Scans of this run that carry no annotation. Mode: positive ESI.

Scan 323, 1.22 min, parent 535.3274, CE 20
475.2999=100
419.2351=74
363.1762=45

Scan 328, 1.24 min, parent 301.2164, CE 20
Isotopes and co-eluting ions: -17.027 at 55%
113.0625=100

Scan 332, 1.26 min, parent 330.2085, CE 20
91.0543=100

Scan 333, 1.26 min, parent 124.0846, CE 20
122.0974=100

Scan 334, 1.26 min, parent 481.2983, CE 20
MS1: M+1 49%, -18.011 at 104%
463.2858=100

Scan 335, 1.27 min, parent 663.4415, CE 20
607.3859=100

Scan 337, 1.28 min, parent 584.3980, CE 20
301.2160=22
285.1924=19
284.1895=100
114.0672=11

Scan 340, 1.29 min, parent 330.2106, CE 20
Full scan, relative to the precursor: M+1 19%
91.0544=100

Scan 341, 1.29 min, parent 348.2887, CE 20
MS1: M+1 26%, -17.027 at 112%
331.2658=100

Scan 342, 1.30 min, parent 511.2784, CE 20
511.2729=100
493.2599=42
351.1661=70

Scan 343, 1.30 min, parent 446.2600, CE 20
332.2667=28
331.2643=100

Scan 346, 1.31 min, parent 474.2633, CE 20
419.2371=62
363.1722=100
307.1081=54

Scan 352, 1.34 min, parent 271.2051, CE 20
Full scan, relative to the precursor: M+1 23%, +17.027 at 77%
253.1953=100

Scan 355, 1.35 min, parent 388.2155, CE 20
255.2108=100

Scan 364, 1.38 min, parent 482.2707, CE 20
155.0108=100

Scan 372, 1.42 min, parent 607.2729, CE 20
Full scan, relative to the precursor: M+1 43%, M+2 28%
388.2176=14
290.2495=15
237.0901=41
220.0643=100

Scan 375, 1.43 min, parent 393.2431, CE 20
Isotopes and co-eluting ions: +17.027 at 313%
155.0108=100

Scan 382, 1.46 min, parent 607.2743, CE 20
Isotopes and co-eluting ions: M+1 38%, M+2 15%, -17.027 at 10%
388.2155=24
290.2472=18
237.0925=49
221.0675=12
220.0646=100

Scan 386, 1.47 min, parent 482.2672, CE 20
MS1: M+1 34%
155.0123=100

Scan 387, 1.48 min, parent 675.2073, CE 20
456.1457=15
439.1235=9
238.0955=9
237.0911=100
220.0643=50

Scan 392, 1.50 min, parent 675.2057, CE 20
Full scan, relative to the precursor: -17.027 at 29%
456.1459=17
439.1169=7
238.0924=8
237.0912=100
235.0758=6
220.0640=47

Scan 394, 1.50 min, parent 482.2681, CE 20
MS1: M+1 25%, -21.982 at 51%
155.0112=100

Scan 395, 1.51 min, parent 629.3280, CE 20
411.2724=23
410.2694=100
394.2451=17
393.2412=98

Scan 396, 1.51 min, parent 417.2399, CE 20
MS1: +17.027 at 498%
171.1379=100

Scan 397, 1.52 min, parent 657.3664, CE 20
438.2999=100
421.2697=50
419.2559=46

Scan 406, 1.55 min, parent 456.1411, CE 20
441.2441=25
287.2371=28
269.2266=11
237.0903=45
235.0747=13
220.0643=100
218.0479=13
155.0120=28

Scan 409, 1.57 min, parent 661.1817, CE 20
442.1343=24
237.0905=100
235.0744=27
223.0758=38
220.0639=66
206.0482=22

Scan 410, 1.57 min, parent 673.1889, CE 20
237.0891=100
220.0636=63

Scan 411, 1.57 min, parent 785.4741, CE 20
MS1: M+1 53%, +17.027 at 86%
393.2429=100

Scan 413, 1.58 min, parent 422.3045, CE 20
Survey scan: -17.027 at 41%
171.1381=34
155.0116=100
97.1015=32

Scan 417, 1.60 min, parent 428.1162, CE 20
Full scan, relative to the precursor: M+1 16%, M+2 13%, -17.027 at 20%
224.0811=5
223.0753=59
207.0522=10
206.0487=100

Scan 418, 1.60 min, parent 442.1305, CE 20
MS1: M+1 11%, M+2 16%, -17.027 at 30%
237.0913=42
223.0757=45
220.0634=77
218.0473=27
206.0490=100

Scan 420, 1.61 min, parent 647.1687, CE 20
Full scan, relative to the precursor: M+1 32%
428.1174=10
425.1057=11
238.0950=9
237.0918=40
235.0760=22
224.0781=10
223.0751=100
220.0641=18
206.0482=54

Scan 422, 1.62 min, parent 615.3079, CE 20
411.2697=32
410.2674=92
393.2414=100

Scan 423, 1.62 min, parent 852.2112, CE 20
647.1729=8
645.1553=8
442.1323=31
440.1184=20
429.1185=13
428.1165=44
425.1067=10
411.0890=17
237.0898=25
235.0757=10
224.0792=9
223.0749=100
206.0488=14

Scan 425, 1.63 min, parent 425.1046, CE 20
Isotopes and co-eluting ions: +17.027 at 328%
223.0756=60
207.0507=5
206.0492=100

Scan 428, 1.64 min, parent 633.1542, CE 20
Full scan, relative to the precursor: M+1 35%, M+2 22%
429.1143=3
428.1186=16
411.0901=11
225.0723=5
224.0768=7
223.0752=100
207.0516=4
206.0487=52

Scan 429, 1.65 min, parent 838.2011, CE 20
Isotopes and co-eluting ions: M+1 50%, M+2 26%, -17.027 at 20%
634.1568=4
633.1549=16
616.1312=3
430.1096=11
429.1187=14
428.1157=85
412.0925=4
411.0917=19
225.0707=6
224.0785=9
223.0750=100
206.0482=20

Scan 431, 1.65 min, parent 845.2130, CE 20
440.1179=21
436.2820=23
434.2645=23
428.1182=44
223.0757=100
206.0513=22

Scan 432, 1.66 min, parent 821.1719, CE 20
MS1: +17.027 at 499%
411.2727=24
410.2680=100
223.0741=29

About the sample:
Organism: Homo sapiens
MS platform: Bruker Impact II QqTOF
Study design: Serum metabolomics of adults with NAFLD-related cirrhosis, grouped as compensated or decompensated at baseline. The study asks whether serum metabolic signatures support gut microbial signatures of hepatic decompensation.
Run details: clinical group: compensated NAFLD-related cirrhosis; material: serum; method: HILIC; SeQuant ZIC-pHILIC Column; Bruker Impact II QqTOF; chromatography: HILIC; SeQuant ZIC-pHILIC Column
Project: Cirrhosis-related metabolomics study
